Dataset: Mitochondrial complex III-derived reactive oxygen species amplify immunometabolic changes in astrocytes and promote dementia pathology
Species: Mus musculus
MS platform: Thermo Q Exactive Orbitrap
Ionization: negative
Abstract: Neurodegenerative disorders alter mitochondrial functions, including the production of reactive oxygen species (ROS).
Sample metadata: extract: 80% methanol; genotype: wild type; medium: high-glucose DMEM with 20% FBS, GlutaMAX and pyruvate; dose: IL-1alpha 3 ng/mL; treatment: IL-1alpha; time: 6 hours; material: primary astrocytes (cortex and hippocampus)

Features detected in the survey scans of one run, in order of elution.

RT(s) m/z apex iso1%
639 366.976 8.2e4 -
639 136.863 8.1e4 -
640 292.072 9.0e4 -
640 128.887 9.0e4 -
640 693.999 6.0e4 -
640 278.928 4.2e4 -
642 158.939 6.1e4 -
642 181.063 4.3e4 -
643 130.894 9.3e4 -
643 140.873 6.0e4 -
643 128.040 5.3e4 -
643 695.329 4.5e4 -
643 838.668 3.6e4 -
644 155.911 2.6e5 -
644 541.056 1.0e5 -
644 128.897 8.7e4 -
644 166.029 8.1e4 -
644 150.034 7.2e4 -
644 255.938 5.7e4 -
644 302.928 5.2e4 -
644 167.035 4.1e4 -
644 836.006 3.5e4 -
644 123.028 2.9e4 -
645 292.946 5.0e4 -
645 663.104 4.9e4 -
645 139.999 4.7e4 -
645 278.937 4.1e4 -
645 149.024 3.6e4 -
645 179.011 3.4e4 -
645 154.051 2.9e4 -
648 231.931 1.5e5 -
648 201.802 1.2e5 -
649 113.036 3.2e5 -
649 662.101 2.1e5 -
649 246.057 2.1e5 -
649 161.842 2.0e5 -
649 318.022 1.8e5 -
649 168.832 1.5e5 -
649 633.976 1.3e5 -
649 300.085 1.3e5 -
649 132.049 1.2e5 -
649 206.049 1.1e5 -
649 756.024 1.1e5 61
649 720.059 1.0e5 -
649 158.846 1.0e5 -
649 333.915 1.0e5 -
649 154.915 9.0e4 -
649 334.912 7.9e4 -
649 165.030 4.1e4 -
650 174.964 2.8e5 -
650 95.976 2.7e5 -
650 78.959 2.2e5 -
650 152.023 2.0e5 -
650 108.902 1.4e5 -
650 176.961 1.1e5 -
650 190.039 1.1e5 -
650 110.899 9.3e4 -
650 248.054 5.5e4 -
651 96.973 8.8e4 -
651 110.001 7.8e4 -
652 167.947 1.8e5 -
652 159.845 1.7e5 -
652 389.038 9.9e4 -
652 177.981 9.3e4 -
652 165.837 8.3e4 -
652 157.036 7.8e4 -
652 164.035 6.1e4 -
653 318.076 3.5e5 -
653 391.076 3.4e5 -
653 237.124 3.3e5 -
653 311.912 3.2e5 -
653 348.087 2.8e5 -
653 300.039 2.8e5 -
653 100.946 2.8e5 -
653 321.130 2.7e5 -
653 285.986 2.7e5 -
653 332.058 2.5e5 -
653 286.069 2.4e5 -
653 180.088 2.2e5 -
653 143.046 2.2e5 -
653 379.100 2.1e5 -
653 311.965 2.1e5 -
653 186.052 2.1e5 -
653 140.913 2.1e5 -
653 411.088 2.0e5 -
653 336.898 2.0e5 -
653 132.900 1.8e5 -
653 171.066 1.7e5 -
653 231.098 1.7e5 -
653 320.038 1.7e5 -
653 190.072 1.6e5 -
653 231.027 1.6e5 -
653 197.055 1.6e5 -
653 135.945 1.6e5 -
653 487.050 1.5e5 -
653 150.886 1.5e5 -
653 287.911 1.5e5 -
653 169.944 1.5e5 -
653 137.892 1.4e5 -
653 416.178 1.4e5 -
653 522.170 1.4e5 -
653 152.883 1.3e5 -
653 273.101 1.3e5 -
653 142.910 1.3e5 -
653 208.009 1.3e5 -
653 161.981 1.2e5 -
653 188.093 1.2e5 -
653 251.070 1.2e5 -
653 263.124 1.1e5 -
653 303.996 1.1e5 -
653 287.981 1.0e5 -
653 361.045 9.9e4 -
653 213.017 9.5e4 -
653 130.062 9.1e4 -
653 315.904 8.5e4 -
653 334.055 8.3e4 -
653 347.102 8.2e4 -
653 381.098 8.2e4 -
653 320.092 8.0e4 -
653 289.104 7.7e4 -
653 169.098 7.6e4 -
653 387.040 7.4e4 -
653 395.999 6.8e4 -
653 580.164 6.7e4 -
653 167.836 6.3e4 -
653 509.044 6.3e4 -
653 260.979 6.2e4 -
653 133.052 6.1e4 -
653 168.030 4.9e4 -
655 451.086 2.9e5 -
655 293.099 2.2e5 -
655 232.924 2.1e5 -
655 329.965 2.1e5 -
655 345.141 1.9e5 -
655 201.952 1.4e5 -
655 164.002 1.4e5 -
655 331.962 1.4e5 -
655 182.012 1.3e5 -
655 218.049 1.0e5 -
655 245.052 9.0e4 -
655 155.059 8.6e4 -
655 173.957 8.5e4 -
655 203.056 8.2e4 -
655 242.103 6.2e4 -
655 158.909 5.7e4 -
656 135.895 2.7e5 -
656 154.869 2.3e5 -
656 194.906 2.2e5 -
656 360.087 1.5e5 -
656 556.164 1.2e5 -
656 256.919 1.1e5 -
656 329.075 9.9e4 -
656 278.000 9.4e4 -
656 154.947 9.4e4 -
656 170.997 8.6e4 -
656 138.031 8.3e4 -
656 259.958 7.8e4 -
656 151.051 7.0e4 -
656 215.046 6.1e4 -
656 154.881 4.9e4 -
657 217.048 2.6e5 -
657 132.030 2.5e5 -
657 163.991 1.7e5 -
657 217.036 1.4e5 -
657 291.027 1.1e5 -
657 215.022 1.0e5 -
657 104.029 1.0e5 -
657 425.070 9.1e4 -
657 140.072 8.8e4 -
657 199.072 8.3e4 -
657 145.014 8.1e4 -
657 123.902 8.0e4 -
657 118.969 6.7e4 -
657 157.025 5.1e4 -
659 269.021 1.1e5 -
659 324.982 7.6e4 -
659 174.829 6.8e4 -
661 216.067 3.7e5 -
661 303.083 3.6e5 13
661 170.833 3.1e5 -
661 178.978 2.8e5 -
661 267.024 2.3e5 -
661 346.055 2.3e5 -
661 168.836 2.3e5 -
661 172.830 2.0e5 -
661 116.972 1.8e5 -
661 137.986 1.8e5 -
661 204.033 1.6e5 -
661 216.099 1.5e5 -
661 164.836 1.4e5 -
661 274.051 1.4e5 -
661 284.098 1.4e5 -
661 397.114 1.3e5 -
661 162.077 1.3e5 -
661 114.056 1.0e5 -
661 292.084 9.0e4 -
661 193.035 8.9e4 -
661 154.025 8.7e4 -
661 189.077 8.5e4 -
661 267.072 8.5e4 -
